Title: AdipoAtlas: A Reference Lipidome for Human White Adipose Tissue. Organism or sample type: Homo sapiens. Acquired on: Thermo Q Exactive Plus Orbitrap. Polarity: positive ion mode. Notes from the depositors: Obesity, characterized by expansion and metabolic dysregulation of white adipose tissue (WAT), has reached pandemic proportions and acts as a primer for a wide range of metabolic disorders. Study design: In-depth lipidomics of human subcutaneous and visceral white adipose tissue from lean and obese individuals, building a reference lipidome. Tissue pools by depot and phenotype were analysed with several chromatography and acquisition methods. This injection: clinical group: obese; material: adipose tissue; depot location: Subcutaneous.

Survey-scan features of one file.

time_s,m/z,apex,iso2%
39,641.582,7.5e6,-
39,483.460,6.1e6,-
39,211.110,5.5e6,-
39,557.534,5.0e6,-
39,225.069,4.9e6,-
39,575.504,4.4e6,-
39,645.513,4.2e6,-
39,565.405,4.0e6,-
39,536.504,3.7e6,-
39,603.535,3.7e6,-
39,378.322,3.7e6,-
39,674.463,3.5e6,-
39,818.723,3.4e6,-
39,487.324,3.4e6,-
39,806.563,3.4e6,-
39,336.326,3.3e6,-
39,520.509,3.0e6,-
39,870.755,3.0e6,-
39,569.534,2.9e6,-
40,430.381,4.7e7,4
40,309.206,5.7e6,-
40,227.201,5.5e6,-
40,165.091,5.5e6,-
40,219.174,5.2e6,-
40,207.075,4.9e6,-
40,549.488,4.2e6,-
40,582.509,3.7e6,-
40,313.274,3.6e6,-
40,306.300,3.6e6,-
40,329.005,3.5e6,-
40,225.196,3.5e6,-
40,415.212,5.9e7,-
40,432.238,5.2e7,3
40,286.144,2.7e7,-
40,277.201,2.7e7,-
40,171.138,2.0e7,-
40,294.207,1.4e7,-
40,336.311,5.3e6,-
40,422.348,4.7e6,-
40,310.311,4.7e6,-
40,163.075,4.1e6,-
40,443.298,3.9e6,-
40,327.008,3.6e6,-
40,275.258,3.5e6,-
40,437.194,3.5e6,-
40,227.164,3.3e6,-
40,291.253,2.9e6,-
41,237.102,9.9e7,1
41,294.228,3.1e7,-
41,312.160,8.1e6,-
41,247.227,4.1e6,-
41,485.359,3.5e6,-
41,164.040,3.3e6,-
41,377.290,3.0e6,-
41,250.119,4.5e6,-
41,474.274,3.9e6,-
41,233.175,3.7e6,-
42,394.316,1.3e7,-
42,350.327,8.5e6,-
42,301.141,8.2e6,-
42,299.183,7.7e6,-
42,215.093,7.1e6,-
42,436.296,6.2e6,-
42,278.204,4.0e6,-
42,319.284,3.6e6,-
42,219.095,3.4e6,-
42,183.102,3.3e6,-
42,399.272,3.3e6,-
42,599.391,3.3e6,-
42,414.322,3.3e6,-
42,333.264,3.2e6,-
42,158.027,3.1e6,-
42,196.118,2.9e6,-
42,205.080,1.1e8,-
42,316.212,3.3e7,-
42,207.159,3.0e7,8
42,394.353,1.0e7,-
42,268.175,6.4e6,-
42,466.374,5.5e6,-
42,333.300,4.1e6,-
42,253.097,3.9e6,-
42,458.348,3.9e6,-
42,308.280,3.8e6,-
42,346.223,3.7e6,-
43,235.181,3.0e7,-
43,224.186,9.4e6,-
43,251.185,4.7e6,-
43,223.118,1.6e7,-
43,438.343,1.5e7,-
43,179.064,7.3e6,-
43,380.337,7.1e6,-
43,240.144,6.8e6,-
43,179.092,6.5e6,-
43,276.215,3.0e6,-
44,518.300,1.2e7,-
44,324.290,1.0e7,-
44,521.468,9.3e6,-
44,251.149,5.4e6,-
44,306.243,3.4e6,-
44,507.452,3.1e6,-
45,228.196,1.3e7,-
45,438.379,1.2e7,-
45,396.332,3.5e6,-
45,312.202,3.3e7,-
45,562.326,2.9e7,8
45,275.212,2.0e7,-
45,482.369,1.7e7,-
45,173.107,1.2e7,-
45,424.363,1.0e7,-
45,502.374,6.6e6,-
45,216.113,6.3e6,-
45,370.188,5.5e6,-
45,510.401,5.4e6,-
45,410.348,4.8e6,-
45,310.274,3.8e6,-
45,359.062,3.3e6,35
45,245.100,2.9e6,-
46,172.072,1.3e7,-
46,295.175,6.8e6,-
46,312.290,4.7e7,-
46,482.405,1.2e7,-
46,468.390,1.1e7,-
46,317.157,6.4e6,-
47,256.015,3.0e7,60
47,526.395,1.8e7,5
47,298.274,6.3e6,-
47,554.427,5.3e6,-
47,454.374,5.2e6,-
47,209.138,4.4e6,-
47,440.359,4.3e6,-
47,330.300,3.8e6,-
47,355.213,3.6e6,-
47,260.009,3.1e6,-
47,606.352,4.4e7,7
47,247.181,1.2e7,-
47,546.400,1.0e7,-
48,361.183,3.1e6,-
48,159.124,3.0e6,-
48,356.228,2.3e7,-
48,570.422,1.7e7,6
48,526.432,1.1e7,-
48,173.079,1.1e7,-
48,512.416,9.5e6,-
48,168.123,9.0e6,-
48,598.453,5.7e6,-
48,498.400,4.8e6,-
48,654.443,3.5e6,-
48,626.499,3.3e6,-
49,151.097,4.3e7,-
49,650.378,4.2e7,9
49,644.510,1.9e7,9
49,590.427,9.3e6,7
49,518.457,7.2e6,-
49,698.469,4.8e6,-
49,384.322,4.7e6,-
49,484.385,3.7e6,-
49,243.183,3.5e6,-
49,570.458,6.8e6,-
49,642.479,4.1e6,-
51,556.442,6.1e6,-
51,615.451,4.3e6,-
51,542.427,3.1e6,-
52,195.123,1.5e8,1
52,217.105,2.3e7,-
52,240.181,3.6e6,-
52,218.129,1.3e7,-
52,212.149,9.0e6,-
52,206.139,2.9e6,-
53,694.404,3.0e7,8
53,614.448,1.3e7,-
53,634.453,6.3e6,8
53,742.495,5.7e6,-
53,614.484,4.7e6,-
53,686.505,4.6e6,-
53,400.254,3.2e6,-
54,358.187,2.2e7,2
54,288.149,2.1e7,2
54,738.430,2.0e7,8
54,372.223,2.0e7,-
54,658.474,1.3e7,7
54,326.086,6.1e6,31
54,348.210,5.5e6,-
54,786.521,5.2e6,10
54,600.468,5.1e6,-
54,678.479,4.0e6,-
54,323.170,3.4e6,-
56,424.290,3.1e6,-
56,644.494,3.0e6,-
57,261.131,1.9e7,-
58,256.175,5.6e7,-
58,284.207,3.7e6,-
58,239.149,1.3e8,1
58,240.152,1.4e7,-
58,782.457,1.0e7,-
58,702.500,9.7e6,10
61,416.249,9.9e6,-
61,774.557,3.3e6,-
61,830.547,4.9e6,10
61,340.197,3.4e6,-
62,446.304,8.3e6,-
62,570.548,7.7e6,8
63,746.526,8.8e6,-
63,826.483,6.3e6,13
63,759.588,5.0e6,14
63,874.574,3.3e6,11
63,460.319,3.1e6,-
66,300.202,1.1e8,1
66,283.175,5.0e7,1
66,460.275,5.0e6,-
66,223.097,4.0e6,-
67,305.157,1.1e7,-
67,790.552,5.4e6,13
68,444.272,5.5e6,-
68,482.333,3.9e6,-
69,468.317,1.0e7,-
70,202.180,5.0e7,-
70,806.563,1.1e7,11
70,384.223,8.6e6,-
70,230.129,3.4e6,-
72,440.322,3.2e6,-
72,311.185,9.1e6,-
72,834.579,2.9e6,-
73,426.306,7.0e6,-
73,167.107,3.5e6,-
74,428.249,1.1e7,-
74,466.285,4.8e6,-
74,504.346,3.0e6,-
75,344.228,9.8e7,1
75,327.202,1.0e7,-
75,349.183,5.2e6,-
75,269.088,3.9e6,-
77,490.330,7.5e6,-
77,255.212,4.1e6,55
77,256.208,1.7e7,-
77,472.276,1.3e7,-
78,244.191,1.7e7,-
78,226.180,1.3e7,-
78,198.185,5.0e6,-
81,473.279,2.9e6,-
81,942.695,6.9e6,19
81,448.320,6.6e6,-
81,970.726,4.7e6,-
81,968.711,3.5e6,-
85,448.821,3.1e6,-
85,393.210,3.0e6,-
86,389.258,1.2e7,-
87,388.254,7.0e7,-
87,512.344,5.1e6,-
89,512.845,3.1e6,-
91,470.333,5.4e6,-
96,517.306,4.0e6,-
99,516.302,1.6e7,-
99,432.281,5.6e7,3
99,437.236,3.1e6,-
100,534.357,4.3e6,-
103,296.171,1.6e7,1
104,200.997,9.8e6,-
104,158.013,5.9e6,-
104,492.346,4.1e6,-
107,340.197,6.1e6,-
107,560.328,2.0e7,5
107,200.997,1.1e7,-
109,431.314,2.9e6,-
109,409.332,7.0e7,3
112,476.307,4.7e7,-
116,200.997,1.1e7,-
116,198.185,5.2e6,-
116,181.029,5.1e6,-
116,288.290,4.3e6,-
116,199.039,3.7e6,-
116,328.321,3.4e6,-
117,314.305,3.2e6,-
120,198.185,5.3e6,-
120,300.290,7.3e8,1
120,282.279,1.5e8,2
121,298.274,8.7e6,17
122,286.274,8.6e7,1
122,268.264,2.2e7,2
122,604.354,2.1e7,-
122,300.297,3.6e6,-
124,191.103,3.1e6,-
124,274.274,7.1e6,-
124,605.358,6.0e6,-
124,248.222,5.8e6,-
124,251.135,3.6e6,-
125,215.094,3.0e6,-
125,202.180,3.8e7,1
128,214.090,6.3e7,-
128,157.975,1.2e7,-
129,520.333,3.9e7,-
133,198.186,5.4e6,-
142,218.212,2.9e6,-
142,324.694,4.4e6,-
142,295.162,3.6e6,-
143,192.123,3.0e6,-
143,333.207,7.7e6,-
144,157.975,1.0e7,-
145,564.360,6.1e7,5
145,648.381,2.3e7,7
145,569.315,3.9e6,4
153,408.296,5.8e6,2
156,246.207,6.0e6,-
157,587.388,4.3e6,-
159,608.386,4.4e7,6
159,355.220,3.7e7,-
159,692.407,2.1e7,8
159,346.707,1.4e7,-
159,313.210,3.2e6,-
160,264.232,1.2e7,2
160,339.188,3.9e6,-
161,219.175,6.5e6,-
161,279.155,3.3e6,-
161,609.401,3.1e6,-
161,151.098,2.9e6,-
162,272.186,2.9e7,1
163,288.290,1.3e8,1
163,248.222,5.6e7,1
163,406.203,3.0e7,4
164,264.196,4.7e6,-
165,304.264,9.6e6,2
166,158.027,3.2e6,-
171,157.975,1.2e7,-
174,212.118,1.6e7,1
176,264.176,4.7e6,-
177,214.090,6.4e7,-
177,158.027,3.4e6,-
178,325.171,1.8e7,2
180,198.186,5.4e6,-
182,198.185,5.2e6,-
184,157.975,1.4e7,-
185,355.220,3.5e6,-
187,377.234,1.6e7,-
187,335.223,7.1e6,-
188,326.710,3.7e6,-
189,608.386,4.7e6,6
189,652.412,4.6e6,7
189,736.433,3.3e6,9
190,368.720,3.6e6,-
191,157.975,1.6e7,-
197,157.975,1.7e7,-
200,200.997,1.3e7,-
200,198.186,5.4e6,-
200,199.039,4.6e6,-
202,157.975,1.7e7,-
203,242.284,3.1e6,-
205,199.039,4.9e6,-
210,198.186,5.8e6,-
210,214.253,3.8e6,-
214,326.378,1.8e7,3
214,157.975,1.8e7,-
214,158.013,9.9e6,-
214,175.985,4.7e6,-
215,198.186,5.6e6,-
216,200.997,1.4e7,-
218,199.039,5.8e6,-
219,631.414,3.3e6,-
221,357.236,9.8e6,-
221,159.970,7.6e6,-
221,158.027,3.4e6,-
222,399.748,5.1e6,-
223,360.363,7.3e6,3
223,776.560,6.0e6,-
223,774.543,3.6e6,-
223,653.427,3.1e6,-
223,750.544,3.3e7,-
223,399.247,1.3e7,-
223,306.291,2.9e6,-
225,199.039,2.9e6,-
225,748.528,7.9e6,-
226,175.985,4.6e6,-
226,332.331,7.2e7,3
226,198.185,5.6e6,-
227,158.027,2.9e6,-
228,724.528,7.0e7,10
228,752.559,4.2e7,11
228,738.543,4.9e6,12
228,778.575,4.5e6,-
230,159.970,6.6e6,-
231,198.185,5.8e6,-
231,304.300,1.5e8,2
231,722.512,4.7e6,-
234,768.554,2.4e7,11
234,766.539,6.1e6,-
235,728.560,1.1e7,-
235,726.545,8.4e6,-
235,740.523,6.9e6,7
235,198.185,5.6e6,-
236,272.259,3.7e6,-
238,214.090,5.9e7,-
238,157.975,1.8e7,-
238,368.425,5.5e6,4
239,700.528,1.2e7,-
239,703.547,6.1e6,-
239,730.576,4.8e6,13
240,214.090,5.5e7,-
242,702.544,1.4e7,-
242,744.554,1.5e7,-
242,742.539,4.5e6,-
242,199.039,4.4e6,-
244,216.086,3.0e6,-
